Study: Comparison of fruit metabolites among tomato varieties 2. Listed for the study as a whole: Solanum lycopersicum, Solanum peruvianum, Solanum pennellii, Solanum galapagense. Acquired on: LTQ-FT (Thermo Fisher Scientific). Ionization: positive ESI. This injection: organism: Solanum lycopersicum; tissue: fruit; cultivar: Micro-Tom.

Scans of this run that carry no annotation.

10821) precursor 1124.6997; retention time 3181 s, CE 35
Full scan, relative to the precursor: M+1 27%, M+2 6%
mz,intensity
864.452,2
899.550,1
949.607,1
994.562,2
995.603,6
1037.826,1
1038.605,3
1062.797,1
1065.790,19
1066.661,100
1067.686,4
1096.510,4
1105.841,4
1106.630,25

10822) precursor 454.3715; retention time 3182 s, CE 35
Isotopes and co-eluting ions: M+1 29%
mz,intensity
130.133,2
144.130,100
146.063,2
158.162,5
184.118,1
256.215,2
284.109,2
311.849,1
328.393,3
342.316,3
356.200,1
408.503,11
436.316,24

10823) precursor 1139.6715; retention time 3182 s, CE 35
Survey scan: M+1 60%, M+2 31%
mz,intensity
879.334,2
914.377,2
1010.560,4
1053.565,3
1081.532,100
1082.606,5
1111.586,2
1121.576,42
1122.585,2

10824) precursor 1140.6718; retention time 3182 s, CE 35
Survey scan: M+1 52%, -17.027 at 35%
mz,intensity
880.431,1
914.527,1
1010.528,3
1011.553,3
1053.605,2
1054.539,3
1081.540,54
1082.564,100
1083.567,2
1111.562,2
1112.643,3
1121.610,18
1122.615,41

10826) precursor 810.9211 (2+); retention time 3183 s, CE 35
mz,intensity
665.852,10
666.577,7
679.888,35
680.619,21
722.582,16
727.672,4
736.566,100
737.477,11
788.030,20
793.131,10
793.881,4
994.387,6
1065.459,8
1066.521,5
1164.489,16
1165.516,10
1221.427,6
1222.517,4

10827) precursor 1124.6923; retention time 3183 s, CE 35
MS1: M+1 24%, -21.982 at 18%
mz,intensity
864.346,2
899.446,2
949.561,1
994.780,2
995.553,7
1038.453,5
1062.798,2
1065.672,11
1066.597,100
1067.552,4
1096.780,3
1106.598,28

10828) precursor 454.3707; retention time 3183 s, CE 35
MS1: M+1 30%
mz,intensity
130.117,1
144.151,100
146.101,1
158.159,5
314.305,1
328.222,1
342.352,1
408.400,13
436.342,16
437.342,2

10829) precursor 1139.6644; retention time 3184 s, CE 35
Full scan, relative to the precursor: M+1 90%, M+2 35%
mz,intensity
1010.526,3
1053.535,2
1081.572,100
1082.486,3
1111.659,3
1121.547,34
1122.633,1

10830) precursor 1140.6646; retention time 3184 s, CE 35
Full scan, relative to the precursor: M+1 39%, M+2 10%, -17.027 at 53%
mz,intensity
914.589,1
1010.507,4
1011.594,4
1053.613,2
1054.570,3
1081.553,80
1082.553,100
1083.537,2
1111.574,2
1112.649,3
1121.570,32
1122.584,40

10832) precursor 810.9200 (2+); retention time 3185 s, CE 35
mz,intensity
666.061,21
680.100,89
722.383,13
723.021,9
727.648,6
736.260,100
736.966,72
787.862,19
788.617,15
793.190,12
801.577,5
994.411,7
1065.404,11
1066.414,6
1164.487,26
1165.551,13
1221.453,11
1222.499,6

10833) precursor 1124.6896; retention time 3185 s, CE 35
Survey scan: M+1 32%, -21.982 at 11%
mz,intensity
864.364,2
882.597,1
899.567,1
949.456,1
994.580,2
995.589,8
1038.589,3
1062.695,2
1065.801,28
1066.635,100
1067.601,4
1078.786,1
1096.594,4
1105.763,5
1106.584,26
1107.686,1

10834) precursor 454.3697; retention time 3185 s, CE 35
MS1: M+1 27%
mz,intensity
135.060,1
144.078,100
146.102,2
158.098,9
256.259,1
270.265,2
298.317,1
314.229,2
328.384,2
342.291,2
356.192,3
408.486,13
436.338,18
437.929,1

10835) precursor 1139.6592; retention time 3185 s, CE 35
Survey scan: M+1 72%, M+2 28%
mz,intensity
914.551,1
1010.541,4
1053.624,3
1081.531,100
1082.532,3
1111.608,3
1121.594,38
1122.578,1

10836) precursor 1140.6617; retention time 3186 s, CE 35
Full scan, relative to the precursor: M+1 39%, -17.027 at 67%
mz,intensity
879.478,1
914.511,1
915.430,1
1010.434,4
1011.555,4
1053.619,3
1054.586,3
1081.527,100
1082.608,94
1083.673,2
1111.571,3
1112.672,2
1121.629,37
1122.609,39
1123.616,1

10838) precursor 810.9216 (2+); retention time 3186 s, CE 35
mz,intensity
666.028,16
679.840,35
680.520,25
722.660,17
727.580,3
728.371,3
736.532,100
737.410,11
788.078,17
793.296,6
794.119,4
801.486,3
1065.472,7
1066.589,5
1164.498,20
1165.608,8
1221.570,7
1222.529,4

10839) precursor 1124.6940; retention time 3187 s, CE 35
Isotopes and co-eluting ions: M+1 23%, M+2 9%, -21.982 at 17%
mz,intensity
863.514,1
864.401,2
949.674,1
994.522,2
995.581,7
1038.762,4
1062.721,2
1065.748,19
1066.604,100
1067.669,5
1096.693,3
1105.670,3
1106.603,25
1107.708,1

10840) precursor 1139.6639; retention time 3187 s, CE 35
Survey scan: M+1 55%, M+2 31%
mz,intensity
914.516,1
1010.533,4
1053.594,2
1081.574,100
1082.596,2
1111.602,3
1121.558,38
1122.545,1

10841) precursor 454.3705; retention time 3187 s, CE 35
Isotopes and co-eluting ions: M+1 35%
mz,intensity
130.143,2
143.066,6
144.164,100
158.120,6
284.273,1
300.337,1
314.311,3
319.176,2
328.406,3
342.330,2
350.163,2
370.230,1
410.924,1
436.444,21

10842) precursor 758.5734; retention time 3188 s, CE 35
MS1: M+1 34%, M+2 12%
mz,intensity
281.152,28
461.531,24
478.286,100
489.481,34
496.338,81
502.487,83
504.606,64
520.312,23
533.076,24
556.161,25
616.744,33
624.684,24
630.354,27
660.439,34
729.430,29
737.684,25
739.780,27
741.163,36

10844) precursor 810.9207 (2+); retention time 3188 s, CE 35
mz,intensity
308.210,3
666.053,14
680.050,52
680.896,3
722.565,13
727.567,3
736.558,100
737.428,9
787.802,10
788.586,10
792.863,3
793.506,7
1065.390,7
1066.480,5
1164.508,17
1165.554,10
1221.600,6
1222.524,5

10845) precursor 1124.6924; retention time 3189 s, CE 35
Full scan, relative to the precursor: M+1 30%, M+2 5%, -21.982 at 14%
mz,intensity
864.516,2
899.483,2
949.693,1
994.641,1
995.584,7
1037.948,2
1038.691,3
1062.564,2
1065.795,14
1066.613,100
1067.527,3
1096.088,1
1096.703,3
1106.569,28

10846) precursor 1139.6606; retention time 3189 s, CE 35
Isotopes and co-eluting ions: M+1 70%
mz,intensity
1010.564,3
1053.540,3
1081.565,100
1082.686,2
1111.606,3
1121.610,40
1122.530,2

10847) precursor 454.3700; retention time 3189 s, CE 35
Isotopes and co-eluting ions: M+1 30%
mz,intensity
130.113,1
143.185,7
144.180,100
158.153,6
268.292,1
270.302,3
303.160,1
314.343,2
319.184,2
327.997,2
342.399,3
356.375,2
370.435,2
408.473,13
436.435,21

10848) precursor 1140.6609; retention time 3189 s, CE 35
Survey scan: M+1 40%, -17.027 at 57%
mz,intensity
914.566,1
1010.485,3
1011.580,4
1053.546,2
1054.636,3
1081.608,80
1082.584,100
1083.551,1
1111.587,2
1112.596,3
1121.551,29
1122.540,43

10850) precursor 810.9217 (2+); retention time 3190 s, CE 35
mz,intensity
665.988,21
680.056,83
680.921,9
722.309,12
722.927,9
727.599,11
736.314,100
736.966,81
788.088,27
793.178,13
793.982,6
994.479,6
1065.434,11
1066.431,7
1164.508,27
1165.511,15
1221.455,11
1222.501,8

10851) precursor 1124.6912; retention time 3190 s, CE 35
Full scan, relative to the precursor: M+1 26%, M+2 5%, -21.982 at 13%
mz,intensity
863.373,1
864.449,2
899.653,1
994.783,4
995.599,6
1037.797,1
1038.628,3
1062.682,1
1065.590,27
1066.565,100
1067.694,4
1095.734,2
1096.730,4
1105.822,8
1106.645,23
1107.723,1

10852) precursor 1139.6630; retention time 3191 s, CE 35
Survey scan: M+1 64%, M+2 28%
mz,intensity
879.568,1
914.521,1
1010.421,4
1053.596,3
1081.538,100
1082.539,4
1111.610,3
1121.558,37
1122.579,2

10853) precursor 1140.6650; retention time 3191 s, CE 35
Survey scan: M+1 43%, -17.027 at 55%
mz,intensity
914.508,2
915.577,1
1010.541,3
1011.635,4
1053.591,2
1054.542,3
1081.505,63
1082.555,100
1083.589,2
1111.472,2
1112.583,3
1121.649,21
1122.601,41

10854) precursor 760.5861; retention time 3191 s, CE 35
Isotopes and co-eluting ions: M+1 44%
mz,intensity
329.168,23
372.892,17
432.506,11
478.287,25
479.131,10
504.479,19
522.381,11
527.328,11
543.485,13
547.386,60
617.329,11
632.650,17
662.629,25
704.009,13
711.138,13
724.110,16
741.626,11
743.177,100

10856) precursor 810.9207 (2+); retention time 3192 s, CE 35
mz,intensity
666.022,19
680.069,75
680.900,10
722.346,13
723.113,12
727.624,6
736.353,100
737.013,78
788.107,25
793.066,9
793.858,6
994.499,6
1065.499,13
1066.526,6
1164.489,29
1165.574,16
1221.564,9
1222.557,6

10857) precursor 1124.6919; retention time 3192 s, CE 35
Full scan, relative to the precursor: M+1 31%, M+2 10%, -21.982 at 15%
mz,intensity
863.670,2
864.561,2
898.528,1
899.566,2
949.738,1
994.805,3
995.618,7
1038.649,4
1062.779,2
1065.779,39
1066.635,100
1067.584,3
1096.586,5
1105.819,9
1106.631,26

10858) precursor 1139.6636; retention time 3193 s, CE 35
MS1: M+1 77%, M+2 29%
mz,intensity
879.359,1
1010.668,4
1053.509,3
1081.564,100
1082.679,4
1111.575,2
1121.585,40

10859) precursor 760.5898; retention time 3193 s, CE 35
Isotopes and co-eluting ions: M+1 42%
mz,intensity
251.108,20
265.250,18
283.118,27
407.386,20
426.095,29
478.282,46
503.116,29
504.464,61
516.045,37
547.242,53
553.735,18
559.991,17
577.318,18
655.394,22
717.383,28
741.760,33
743.320,100
753.201,18

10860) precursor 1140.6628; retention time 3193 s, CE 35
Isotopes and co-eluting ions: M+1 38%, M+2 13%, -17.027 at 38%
mz,intensity
914.509,1
1010.559,3
1011.538,4
1053.480,2
1054.617,4
1081.554,72
1082.547,100
1083.611,2
1111.626,2
1112.653,3
1121.545,26
1122.534,38

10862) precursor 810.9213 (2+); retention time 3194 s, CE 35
mz,intensity
665.896,8
666.516,6
680.040,53
680.991,5
722.612,12
727.708,6
736.554,100
737.446,7
788.050,20
792.808,4
793.519,5
801.623,4
994.468,5
1065.498,7
1164.426,20
1165.540,10
1221.520,7
1222.478,4

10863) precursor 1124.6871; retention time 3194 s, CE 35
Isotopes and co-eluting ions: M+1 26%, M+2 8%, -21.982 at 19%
mz,intensity
864.427,2
899.650,2
949.219,1
994.532,2
995.562,6
1038.555,3
1062.648,1
1065.835,22
1066.658,100
1067.573,4
1096.637,4
1106.062,6
1106.668,22

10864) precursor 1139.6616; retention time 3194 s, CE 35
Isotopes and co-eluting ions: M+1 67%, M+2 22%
mz,intensity
879.286,1
914.700,1
1010.493,4
1053.489,3
1081.591,100
1082.548,4
1111.584,3
1121.551,39
1122.552,2

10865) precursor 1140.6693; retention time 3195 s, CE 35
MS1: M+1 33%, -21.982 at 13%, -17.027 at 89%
mz,intensity
879.749,1
915.605,1
1010.442,3
1011.552,4
1053.562,2
1054.583,3
1081.536,78
1082.598,100
1083.637,2
1111.654,3
1112.638,3
1121.613,29
1122.580,38

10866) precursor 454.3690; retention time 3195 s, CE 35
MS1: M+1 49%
mz,intensity
130.060,1
143.171,9
144.150,100
146.045,1
151.022,2
158.177,6
247.741,2
249.308,2
293.354,1
314.392,2
342.391,1
356.336,2
401.931,1
408.391,12
420.967,3
436.249,21
437.107,2

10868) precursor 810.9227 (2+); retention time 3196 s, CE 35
mz,intensity
665.791,9
666.511,6
680.044,52
680.882,6
722.564,17
727.692,7
736.550,100
737.377,9
787.936,17
793.175,9
801.555,4
994.353,5
1065.435,7
1066.462,4
1164.464,16
1165.492,11
1221.521,6
1222.465,5

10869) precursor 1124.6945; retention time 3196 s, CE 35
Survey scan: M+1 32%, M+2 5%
mz,intensity
864.563,2
899.539,1
949.718,1
994.509,1
995.591,7
1037.878,1
1038.619,4
1062.637,2
1065.826,32
1066.624,100
1067.677,4
1096.734,3
1105.995,10
1106.652,22

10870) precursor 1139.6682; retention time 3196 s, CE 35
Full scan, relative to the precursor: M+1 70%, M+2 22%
mz,intensity
914.579,2
1010.529,4
1053.631,4
1081.506,100
1082.518,4
1111.651,3
1121.622,42
1122.607,2

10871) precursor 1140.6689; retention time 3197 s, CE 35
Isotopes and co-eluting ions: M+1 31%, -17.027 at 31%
mz,intensity
915.532,1
1010.515,2
1011.637,4
1053.702,1
1054.577,3
1081.766,39
1082.627,100
1083.623,2
1112.567,2
1121.685,11
1122.581,42
1123.455,1

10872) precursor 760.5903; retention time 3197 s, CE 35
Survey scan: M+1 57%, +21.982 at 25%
mz,intensity
266.137,40
281.007,48
281.977,100
329.113,30
417.137,33
429.844,31
463.480,32
478.522,66
504.498,32
547.146,67
553.228,82
584.027,39
605.269,43
618.842,28
696.076,57
711.478,27
740.192,31
743.446,42

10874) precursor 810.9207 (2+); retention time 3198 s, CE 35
mz,intensity
666.071,22
679.820,49
680.449,45
722.335,12
723.082,13
727.680,7
736.291,95
736.977,100
788.003,25
788.771,10
793.011,9
793.954,6
994.390,7
1065.390,13
1066.580,7
1164.493,27
1165.502,16
1221.536,11

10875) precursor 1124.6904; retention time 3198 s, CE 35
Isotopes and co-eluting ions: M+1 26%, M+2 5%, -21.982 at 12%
mz,intensity
863.626,1
864.641,1
899.537,2
949.580,1
994.789,2
995.620,7
1038.623,4
1062.737,1
1065.589,20
1066.567,100
1067.539,4
1096.680,4
1106.016,7
1106.653,21
1107.597,1

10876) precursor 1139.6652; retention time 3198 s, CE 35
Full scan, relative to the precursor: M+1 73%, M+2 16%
mz,intensity
879.316,1
914.448,1
1010.458,5
1053.521,3
1081.547,100
1082.629,4
1111.540,4
1121.582,39
1122.667,1

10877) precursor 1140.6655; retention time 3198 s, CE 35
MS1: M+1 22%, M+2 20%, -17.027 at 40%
mz,intensity
879.508,1
915.588,1
1010.585,3
1011.586,3
1053.594,3
1054.560,3
1081.593,100
1082.585,96
1083.627,1
1111.488,2
1112.598,3
1121.616,34
1122.573,40

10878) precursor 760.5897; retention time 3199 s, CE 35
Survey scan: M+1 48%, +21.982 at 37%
mz,intensity
269.890,35
283.119,17
394.312,20
409.385,28
496.205,38
504.295,19
530.457,23
546.756,22
547.419,100
554.182,82
568.076,15
632.681,34
680.822,23
697.454,25
701.866,15
725.425,19
742.253,51
743.336,46

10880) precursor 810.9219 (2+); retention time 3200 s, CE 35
mz,intensity
666.058,14
679.825,29
680.466,28
722.667,13
727.661,5
736.545,100
737.378,11
787.842,12
788.662,13
793.092,5
794.006,3
994.412,5
1065.449,6
1066.512,4
1164.482,17
1165.572,12
1221.406,5
1222.495,4

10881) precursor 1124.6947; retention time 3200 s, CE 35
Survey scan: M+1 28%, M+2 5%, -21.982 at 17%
mz,intensity
864.559,2
899.522,2
949.838,1
994.512,1
995.553,8
1038.620,5
1062.750,1
1066.024,27
1066.662,100
1067.724,4
1096.641,3
1105.926,3
1106.613,28
1107.673,1

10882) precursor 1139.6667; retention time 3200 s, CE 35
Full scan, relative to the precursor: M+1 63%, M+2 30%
mz,intensity
879.494,1
1010.484,5
1053.651,3
1081.506,100
1082.567,4
1111.522,2
1121.569,39
1122.639,2

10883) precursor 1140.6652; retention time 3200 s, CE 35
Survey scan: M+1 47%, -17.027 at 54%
mz,intensity
879.574,1
914.527,2
1010.539,4
1011.575,4
1053.545,3
1054.572,3
1081.602,100
1082.584,86
1083.520,1
1111.478,3
1112.522,3
1121.564,38
1122.552,34

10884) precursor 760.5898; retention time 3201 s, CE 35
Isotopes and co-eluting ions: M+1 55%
mz,intensity
251.018,16
283.152,21
372.313,24
480.491,17
496.243,25
504.104,28
505.154,35
543.579,17
547.265,100
554.195,24
575.630,18
614.518,32
632.160,19
716.942,45
724.567,28
735.131,20
743.548,39
744.469,17

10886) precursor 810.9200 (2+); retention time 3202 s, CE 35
mz,intensity
666.121,22
680.063,100
680.999,7
722.769,34
727.640,6
736.305,94
737.053,91
787.824,21
788.444,21
793.219,14
801.656,7
1065.374,12
1066.400,5
1164.485,37
1165.606,16
1166.561,5
1221.536,12
1222.600,7

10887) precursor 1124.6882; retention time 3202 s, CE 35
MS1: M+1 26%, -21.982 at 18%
mz,intensity
863.510,1
864.569,2
899.606,1
949.700,1
994.585,1
995.556,8
1037.847,1
1038.652,4
1062.693,2
1065.769,19
1066.593,100
1067.671,3
1096.779,4
1105.802,3
1106.609,24

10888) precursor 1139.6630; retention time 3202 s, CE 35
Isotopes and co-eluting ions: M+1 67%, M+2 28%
mz,intensity
879.484,1
914.465,1
1010.583,3
1053.525,2
1081.548,100
1082.564,5
1111.586,2
1121.594,38

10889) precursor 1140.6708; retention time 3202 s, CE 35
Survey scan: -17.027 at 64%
mz,intensity
880.453,1
915.542,1
1011.596,4
1054.423,4
1081.770,22
1082.584,100
1083.629,4
1112.524,4
1122.449,49
1123.682,1

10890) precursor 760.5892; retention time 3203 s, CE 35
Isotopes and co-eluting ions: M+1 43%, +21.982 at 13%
mz,intensity
265.013,22
281.316,48
343.055,31
372.255,100
379.401,19
424.482,64
504.384,43
547.204,93
553.844,34
579.378,20
604.925,30
620.104,21
702.669,18
717.450,26
724.504,25
726.470,18
743.364,56
758.556,26

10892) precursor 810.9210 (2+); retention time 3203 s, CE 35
mz,intensity
665.810,15
666.440,12
679.771,56
680.434,40
722.579,25
727.695,12
736.276,100
737.044,88
787.834,17
788.604,21
793.102,9
801.613,6
1065.405,12
1066.494,7
1164.463,34
1165.588,15
1221.498,15
1222.560,7
